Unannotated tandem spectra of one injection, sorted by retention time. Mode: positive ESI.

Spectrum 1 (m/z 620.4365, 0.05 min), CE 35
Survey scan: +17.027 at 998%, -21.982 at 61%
# m/z;Int.
89.059;0.306
112.005;0.081
133.086;0.190
147.080;0.088
210.149;0.086
233.190;0.095
277.216;0.218
491.285;0.163
603.410;0.311
615.939;0.084
620.440;1.000

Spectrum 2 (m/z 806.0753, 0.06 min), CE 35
# m/z;Int.
89.059;0.875
92.910;0.256
124.978;0.357
133.086;1.000
133.925;0.315
157.974;0.403
158.827;0.335
259.940;0.458
453.259;0.513
589.379;0.492
799.375;0.500

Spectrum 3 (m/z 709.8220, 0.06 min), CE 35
# m/z;Int.
89.060;1.000
92.122;0.312
133.086;0.673
155.010;0.247
215.832;0.261
265.969;0.320
440.207;0.390
474.461;0.299
496.273;0.476
552.335;0.323
608.399;0.323
657.087;0.296
664.462;0.733
674.665;0.283

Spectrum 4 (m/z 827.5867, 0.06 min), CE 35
# m/z;Int.
89.059;0.572
103.072;0.515
106.992;0.522
149.999;0.652
175.969;0.743
283.038;0.800
283.217;1.000
343.190;0.833
407.857;0.986
470.394;0.945
783.336;0.973

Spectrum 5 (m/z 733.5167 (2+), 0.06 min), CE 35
# m/z;Int.
133.086;0.648
161.851;0.197
173.455;0.465
173.464;1.000
177.112;0.309
207.118;0.180
214.869;0.228
233.409;0.201
378.045;0.192
458.249;0.211
541.776;0.234
675.255;0.188
683.016;0.216
836.423;0.233

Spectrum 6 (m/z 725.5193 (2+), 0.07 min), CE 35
# m/z;Int.
133.085;0.313
147.339;0.163
147.347;0.183
147.358;0.604
147.366;0.179
147.376;0.189
173.455;0.289
173.464;1.000
202.544;0.161
265.328;0.176
343.337;0.160
422.191;0.189
446.129;0.167
662.826;0.202

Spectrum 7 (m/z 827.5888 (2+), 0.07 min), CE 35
# m/z;Int.
143.891;0.072
155.002;0.092
155.080;0.086
173.458;1.000
173.467;0.296
253.454;0.090
272.507;0.087
455.158;0.121
455.197;0.099
457.759;0.104
526.245;0.107
629.639;0.135
808.025;0.143
1188.001;0.147

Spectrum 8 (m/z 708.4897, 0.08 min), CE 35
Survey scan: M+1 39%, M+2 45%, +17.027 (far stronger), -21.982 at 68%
# m/z;Int.
89.060;0.441
121.065;0.213
133.086;0.373
177.112;0.175
277.217;0.225
383.143;0.348
439.206;0.436
495.270;0.781
551.330;0.358
594.325;0.185
607.393;0.398
663.457;0.777
691.469;0.260
708.499;1.000

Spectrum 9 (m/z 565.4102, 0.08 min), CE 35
# m/z;Int.
81.018;1.000
89.059;0.875
105.978;0.851
165.838;0.764
225.241;0.891
243.018;1.000
415.379;0.836
452.251;0.812

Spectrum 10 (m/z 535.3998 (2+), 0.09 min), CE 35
# m/z;Int.
133.086;0.426
173.456;1.000
173.466;0.771
177.112;0.402
211.526;0.188
221.138;0.224
235.997;0.189
333.417;0.187
347.023;0.198
376.723;0.182
415.075;0.203
537.343;0.217
641.003;0.198
658.973;0.220

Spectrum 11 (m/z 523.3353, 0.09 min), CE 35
# m/z;Int.
73.028;0.412
89.059;1.000
130.153;0.368
163.163;0.407
262.224;0.389
291.986;0.360
325.899;0.431
345.722;0.407
350.176;0.393

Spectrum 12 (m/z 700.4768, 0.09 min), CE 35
# m/z;Int.
86.091;0.274
89.060;1.000
133.086;0.535
138.072;0.344
167.090;0.286
177.113;0.539
347.727;0.302
444.730;0.301
461.764;0.281
528.285;0.277
541.421;0.375
612.109;0.285

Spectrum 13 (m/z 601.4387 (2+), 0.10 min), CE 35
# m/z;Int.
133.086;0.535
134.089;0.232
168.251;0.123
173.460;1.000
177.112;0.236
232.545;0.135
260.648;0.143
311.863;0.172
314.315;0.173
352.596;0.151
417.260;0.244
428.464;0.157
585.449;0.234
603.409;0.252

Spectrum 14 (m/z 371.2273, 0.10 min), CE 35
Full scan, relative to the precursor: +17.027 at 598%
# m/z;Int.
70.013;0.453
72.062;0.498
89.059;0.613
101.059;1.000
111.044;0.807
129.054;0.655
147.065;0.693
164.920;0.545
201.982;0.488
202.769;0.446
222.976;0.513
318.127;0.607
365.166;0.510

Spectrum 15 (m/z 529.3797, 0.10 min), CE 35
# m/z;Int.
87.044;0.394
89.059;1.000
95.125;0.373
101.980;0.377
107.897;0.408
110.129;0.407
133.086;0.854
358.413;0.390

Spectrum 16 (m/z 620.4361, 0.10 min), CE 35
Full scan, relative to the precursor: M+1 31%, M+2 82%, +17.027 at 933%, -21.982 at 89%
# m/z;Int.
89.059;0.581
133.086;0.473
136.937;0.226
141.181;0.221
177.112;0.270
233.189;0.265
277.216;0.439
280.044;0.206
336.859;0.205
376.883;0.210
469.346;0.211
491.285;0.380
603.409;0.439
620.441;1.000

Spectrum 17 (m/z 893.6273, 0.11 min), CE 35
# m/z;Int.
100.864;0.610
104.030;0.545
133.974;0.728
148.873;0.774
203.849;0.948
219.831;0.896
220.254;0.996
401.289;0.895
487.308;1.000

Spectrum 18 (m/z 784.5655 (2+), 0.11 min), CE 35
# m/z;Int.
133.085;0.172
134.468;0.161
138.762;0.180
165.799;0.194
167.210;0.201
173.456;1.000
173.466;0.924
289.064;0.220
289.592;0.199
351.995;0.227
447.600;0.216
559.887;0.234
799.874;0.215
1354.363;0.262

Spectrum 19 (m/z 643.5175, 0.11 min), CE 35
# m/z;Int.
89.059;1.000
133.085;0.851
177.112;0.406
407.899;0.375
448.938;0.314
643.519;0.340

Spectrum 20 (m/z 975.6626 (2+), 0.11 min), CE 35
# m/z;Int.
157.440;0.059
173.461;1.000
185.248;0.062
209.804;0.067
238.718;0.071
252.232;0.078
355.664;0.073
363.028;0.073
404.685;0.090
431.033;0.076
752.008;0.096
752.883;0.083
1200.134;0.071
1550.827;0.079

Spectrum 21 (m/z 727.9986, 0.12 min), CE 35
# m/z;Int.
84.050;0.458
87.045;0.540
99.046;0.517
130.850;0.480
133.086;1.000
143.862;0.504
383.422;0.473
414.786;0.450
455.993;0.532
524.873;0.501
602.270;0.456
644.255;0.454
662.816;0.506
676.596;0.567

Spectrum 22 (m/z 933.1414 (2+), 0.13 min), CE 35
# m/z;Int.
173.461;1.000
177.112;0.075
246.462;0.063
255.184;0.064
287.039;0.068
316.950;0.072
404.902;0.067
455.026;0.071
499.601;0.078
533.195;0.065
546.836;0.063
655.802;0.066
1134.716;0.072
1640.582;0.084

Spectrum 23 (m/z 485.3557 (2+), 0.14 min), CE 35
# m/z;Int.
108.897;0.123
126.455;0.128
133.086;0.387
173.463;1.000
174.454;0.135
184.703;0.133
196.408;0.148
230.074;0.143
290.109;0.154
326.672;0.159
340.618;0.143
488.465;0.214
539.996;0.165
673.340;0.151

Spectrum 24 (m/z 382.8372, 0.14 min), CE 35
# m/z;Int.
129.064;0.095
164.920;1.000
234.957;0.096
280.092;0.093
284.869;0.219
302.280;0.103
317.986;0.104
380.688;0.105

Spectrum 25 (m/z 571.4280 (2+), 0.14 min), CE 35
# m/z;Int.
133.086;0.653
134.089;0.143
164.920;0.141
173.455;0.376
173.464;1.000
177.112;0.236
232.907;0.219
368.823;0.223
372.232;0.246
373.234;0.224
436.808;0.177
555.436;0.393
803.911;0.156
926.510;0.152

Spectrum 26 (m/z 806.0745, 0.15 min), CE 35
# m/z;Int.
89.014;0.357
89.059;1.000
133.086;0.978
136.941;0.563

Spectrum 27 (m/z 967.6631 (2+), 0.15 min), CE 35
# m/z;Int.
162.418;0.048
166.481;0.051
168.530;0.052
173.460;1.000
215.427;0.052
230.047;0.065
278.845;0.055
564.898;0.069
836.951;0.068
976.291;0.085
1118.077;0.061
1149.618;0.063
1403.472;0.075

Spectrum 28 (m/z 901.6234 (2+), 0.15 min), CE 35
# m/z;Int.
147.338;0.235
147.349;0.252
147.357;0.523
147.368;0.328
173.455;0.349
173.464;1.000
310.845;0.204
349.260;0.186
441.940;0.199
599.902;0.214
974.776;0.195
1173.702;0.245
1200.351;0.213
1729.308;0.222

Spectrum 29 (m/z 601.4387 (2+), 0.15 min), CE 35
# m/z;Int.
112.474;0.076
133.085;0.297
173.460;1.000
177.112;0.100
199.971;0.074
223.296;0.078
233.613;0.076
235.861;0.075
270.262;0.077
290.318;0.076
327.796;0.099
417.257;0.098
465.784;0.082
1092.610;0.094

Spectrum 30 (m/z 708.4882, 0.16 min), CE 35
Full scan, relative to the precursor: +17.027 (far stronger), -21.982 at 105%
# m/z;Int.
89.060;0.265
133.086;0.160
221.985;0.104
277.217;0.150
361.377;0.104
383.143;0.244
383.333;0.104
439.206;0.306
495.269;0.697
551.331;0.283
607.394;0.427
663.458;0.749
691.465;0.123
708.496;1.000

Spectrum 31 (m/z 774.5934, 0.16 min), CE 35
# m/z;Int.
89.059;0.259
122.021;0.250
133.085;0.704
168.023;0.290
173.808;0.267
360.808;0.354
377.959;0.302
455.461;0.366
487.872;0.337
506.604;0.350
526.162;0.333
659.335;0.369
699.914;0.379
774.586;1.000

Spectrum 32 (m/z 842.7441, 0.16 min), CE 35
# m/z;Int.
104.117;0.491
113.925;0.476
184.904;0.763
200.856;0.782
218.136;0.713
226.879;0.789
279.292;0.852
299.294;0.758
314.772;0.714
407.009;0.803
589.497;1.000

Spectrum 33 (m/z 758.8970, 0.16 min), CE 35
# m/z;Int.
107.848;0.472
108.967;0.489
111.137;0.473
122.139;0.549
208.764;0.848
259.263;0.965
283.264;0.924
647.825;1.000

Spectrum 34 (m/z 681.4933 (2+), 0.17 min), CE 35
# m/z;Int.
130.518;0.064
133.085;0.107
136.556;0.058
151.214;0.066
159.510;0.073
172.843;0.072
173.463;1.000
194.694;0.082
331.206;0.080
400.539;0.085
797.597;0.093
1179.980;0.091

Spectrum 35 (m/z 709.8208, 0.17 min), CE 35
# m/z;Int.
87.044;0.390
89.060;1.000
105.021;0.370
121.012;0.371
133.086;0.990
221.821;0.370
247.852;0.373
291.912;0.389
491.116;0.391
495.275;0.416
496.268;0.419
625.949;0.409
656.952;0.388
664.459;0.750

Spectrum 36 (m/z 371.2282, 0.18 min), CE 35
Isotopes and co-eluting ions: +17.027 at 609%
# m/z;Int.
71.085;0.562
85.909;0.631
89.059;0.604
90.120;0.562
111.044;0.652
129.054;1.000
144.010;0.507
147.065;0.714
258.868;0.553
279.826;0.528
341.323;0.571

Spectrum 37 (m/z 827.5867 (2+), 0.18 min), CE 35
# m/z;Int.
147.341;0.100
150.886;0.106
173.455;0.287
173.464;1.000
189.374;0.115
198.489;0.106
202.752;0.118
205.689;0.126
257.485;0.142
323.664;0.151
482.480;0.136
554.020;0.137
1403.286;0.165

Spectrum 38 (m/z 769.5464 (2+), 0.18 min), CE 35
# m/z;Int.
131.070;0.113
133.085;1.000
155.098;0.104
173.463;0.989
177.112;0.317
199.125;0.098
221.138;0.256
229.651;0.112
283.176;0.114
341.341;0.203
385.369;0.145
558.674;0.095
634.897;0.098
769.542;0.272

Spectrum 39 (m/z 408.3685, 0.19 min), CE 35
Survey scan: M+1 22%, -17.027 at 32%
# m/z;Int.
90.063;0.533
165.143;0.559
195.123;1.000
196.125;0.537
207.231;0.536
233.826;0.442
378.757;0.505

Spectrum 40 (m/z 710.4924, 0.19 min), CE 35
# m/z;Int.
89.060;1.000
101.955;0.344
133.087;0.803
137.922;0.398
175.838;0.470
214.177;0.380
273.934;0.412

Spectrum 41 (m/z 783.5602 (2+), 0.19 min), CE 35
# m/z;Int.
133.086;0.250
147.342;0.150
147.352;0.219
147.361;0.469
147.371;0.173
147.381;0.157
173.459;1.000
225.013;0.155
235.692;0.143
286.769;0.139
299.049;0.146
333.833;0.144
1047.757;0.176
1353.592;0.158

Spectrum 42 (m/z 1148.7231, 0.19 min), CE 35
# m/z;Int.
112.913;0.605
126.049;0.799
145.009;0.755
210.772;0.835
214.009;0.906
247.217;0.933
311.687;0.985
387.427;0.909
685.882;1.000
798.405;0.979

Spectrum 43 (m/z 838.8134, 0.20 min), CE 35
# m/z;Int.
129.107;0.636
144.816;0.811
222.214;0.757
257.155;0.725
269.081;0.830
280.924;0.795
304.293;0.848
321.340;0.785
357.809;0.802
359.711;1.000
550.771;0.910
657.936;0.917

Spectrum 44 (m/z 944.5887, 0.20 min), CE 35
# m/z;Int.
96.902;0.537
115.081;0.492
116.031;0.671
161.018;0.766
289.135;0.794
295.125;1.000
295.207;0.845
505.455;0.940

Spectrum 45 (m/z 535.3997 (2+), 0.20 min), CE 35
# m/z;Int.
113.536;0.177
133.085;0.911
170.279;0.191
173.456;1.000
173.466;0.751
177.112;0.354
221.138;0.515
237.702;0.193
298.998;0.185
305.300;0.241
407.799;0.241
410.113;0.187
479.644;0.199
730.503;0.201

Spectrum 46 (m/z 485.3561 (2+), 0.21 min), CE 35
# m/z;Int.
133.086;0.267
147.338;0.229
147.347;0.210
147.358;0.469
147.367;0.334
147.377;0.213
173.458;1.000
173.467;0.277
177.112;0.192
260.891;0.195
511.240;0.192
590.543;0.203
764.148;0.200
876.393;0.198

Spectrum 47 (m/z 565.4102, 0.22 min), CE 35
# m/z;Int.
77.036;0.569
90.898;0.673
110.123;0.616
133.086;1.000
154.109;0.616
160.208;0.693
195.111;0.670
204.853;0.639
330.832;0.669
340.049;0.666
543.207;0.782

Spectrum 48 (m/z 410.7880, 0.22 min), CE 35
# m/z;Int.
89.059;1.000
149.883;0.570
216.924;0.613
386.397;0.582

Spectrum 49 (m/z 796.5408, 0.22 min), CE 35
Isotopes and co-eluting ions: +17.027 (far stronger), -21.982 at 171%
# m/z;Int.
94.957;0.101
98.950;0.116
121.053;0.152
150.972;0.164
187.216;0.187
188.901;0.203
303.837;0.247
433.666;0.243
451.787;0.215
502.961;0.235
506.651;0.217
719.337;0.237
751.218;0.240
796.542;1.000

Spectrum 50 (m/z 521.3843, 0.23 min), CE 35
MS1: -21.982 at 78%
# m/z;Int.
89.059;1.000
160.000;0.692
253.739;0.860
328.224;0.685
458.439;0.804
465.547;0.742
508.603;0.780

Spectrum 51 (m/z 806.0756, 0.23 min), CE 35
# m/z;Int.
87.044;0.565
89.059;1.000
133.086;0.832
300.269;0.736
564.722;0.865
655.874;0.914

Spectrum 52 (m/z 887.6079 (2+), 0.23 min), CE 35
# m/z;Int.
151.486;0.072
173.458;1.000
173.468;0.200
226.267;0.078
233.825;0.080
243.217;0.081
276.815;0.070
289.429;0.073
308.370;0.079
400.676;0.070
422.359;0.093
437.666;0.075
1593.026;0.111
1606.514;0.087

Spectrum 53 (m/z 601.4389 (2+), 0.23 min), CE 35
# m/z;Int.
133.085;0.321
134.089;0.136
173.462;1.000
205.152;0.092
220.272;0.083
359.346;0.092
417.259;0.103
457.080;0.096
485.780;0.113
593.860;0.093
680.061;0.096
689.456;0.099
774.520;0.101
887.031;0.091

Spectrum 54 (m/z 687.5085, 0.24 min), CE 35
# m/z;Int.
89.059;1.000
89.113;0.355
105.134;0.284
133.085;0.813
164.055;0.304
170.981;0.337
271.897;0.360
296.972;0.306
374.437;0.310

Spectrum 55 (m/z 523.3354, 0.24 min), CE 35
# m/z;Int.
77.948;0.736
89.060;0.852
105.941;0.814
107.093;0.644
109.041;0.684
125.004;0.873
164.920;1.000
197.941;0.752
239.102;0.685
285.239;0.863
399.976;0.746
506.976;0.849

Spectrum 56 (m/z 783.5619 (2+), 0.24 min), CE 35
# m/z;Int.
156.972;0.117
161.219;0.121
173.456;1.000
173.466;0.964
210.881;0.141
213.589;0.127
218.993;0.166
308.607;0.135
397.242;0.144
449.225;0.167
634.091;0.178
727.712;0.172
802.506;0.144
1344.407;0.177

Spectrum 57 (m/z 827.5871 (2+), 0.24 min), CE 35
# m/z;Int.
173.459;1.000
173.468;0.189
220.910;0.112
298.695;0.122
302.336;0.106
323.553;0.109
377.270;0.114
382.998;0.112
608.539;0.114
808.964;0.119
834.853;0.109
1032.870;0.119
1065.340;0.129
1608.853;0.137

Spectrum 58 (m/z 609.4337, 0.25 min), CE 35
# m/z;Int.
89.059;1.000
91.904;0.741
150.104;0.795
183.208;0.759

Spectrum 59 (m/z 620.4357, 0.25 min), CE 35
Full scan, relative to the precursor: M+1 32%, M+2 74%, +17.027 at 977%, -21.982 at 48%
# m/z;Int.
89.059;0.334
106.889;0.115
127.103;0.112
133.085;0.384
177.112;0.148
233.190;0.164
245.968;0.124
259.944;0.110
269.980;0.131
277.216;0.203
321.243;0.154
569.667;0.136
603.409;0.196
620.441;1.000

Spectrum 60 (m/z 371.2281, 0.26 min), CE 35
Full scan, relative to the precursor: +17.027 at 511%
# m/z;Int.
97.006;0.528
104.884;0.445
133.085;0.451
147.065;0.640
164.921;1.000
331.156;0.569

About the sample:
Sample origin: Homo sapiens
Mass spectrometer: Obitrap ID-X Tribrid
Clinical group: deceased body donor
Decomposition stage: Fresh
Method: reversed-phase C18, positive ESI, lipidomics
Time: 2-10 days (fresh, pre-placement)
Material: tibial bone
Dataset: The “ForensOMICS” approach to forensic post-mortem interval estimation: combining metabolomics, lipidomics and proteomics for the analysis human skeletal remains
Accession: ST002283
